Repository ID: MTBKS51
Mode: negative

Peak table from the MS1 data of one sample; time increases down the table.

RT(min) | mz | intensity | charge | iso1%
4.00 | 428.006 | 3.9e1 | - | -
4.00 | 427.092 | 2.4e1 | - | -
4.00 | 438.031 | 2.4e1 | - | -
4.01 | 191.033 | 1.9e1 | - | -
4.01 | 514.163 | 1.8e1 | - | -
4.02 | 421.158 | 3.1e1 | - | -
4.02 | 183.016 | 2.0e1 | - | -
4.03 | 153.095 | 5.6e1 | - | -
4.03 | 841.307 | 5.1e1 | - | -
4.03 | 813.316 | 4.6e1 | - | -
4.03 | 925.287 | 2.4e1 | - | -
4.03 | 101.024 | 1.4e1 | - | -
4.03 | 223.136 | 6.2e1 | - | -
4.03 | 161.046 | 4.7e1 | - | -
4.03 | 473.164 | 4.6e1 | - | -
4.03 | 101.028 | 1.6e1 | - | -
4.04 | 195.069 | 3.5e1 | - | -
4.05 | 991.368 | 6.0e1 | - | -
4.05 | 492.106 | 5.6e1 | - | -
4.05 | 118.993 | 7.6e0 | - | -
4.05 | 881.330 | 7.1e0 | - | -
4.06 | 975.355 | 5.7e1 | 1 | 57
4.06 | 879.323 | 4.8e1 | - | -
4.06 | 152.899 | 7.5e0 | - | -
4.08 | 103.920 | 1.1e1 | - | -
4.08 | 173.870 | 1.0e1 | - | -
4.08 | 546.132 | 1.5e1 | - | -
4.09 | 825.247 | 1.1e1 | - | -
4.09 | 179.057 | 1.0e1 | - | -
4.10 | 206.976 | 1.6e1 | - | -
4.10 | 591.180 | 8.1e0 | - | -
4.11 | 747.243 | 2.7e1 | - | -
4.12 | 533.159 | 6.4e1 | - | -
4.12 | 112.984 | 7.1e0 | - | -
4.13 | 162.986 | 1.3e1 | - | -
4.13 | 749.108 | 9.1e0 | - | -
4.13 | 809.147 | 8.6e0 | - | -
4.14 | 385.110 | 2.3e1 | - | -
4.14 | 399.135 | 1.8e1 | - | -
4.14 | 162.982 | 1.2e1 | - | -
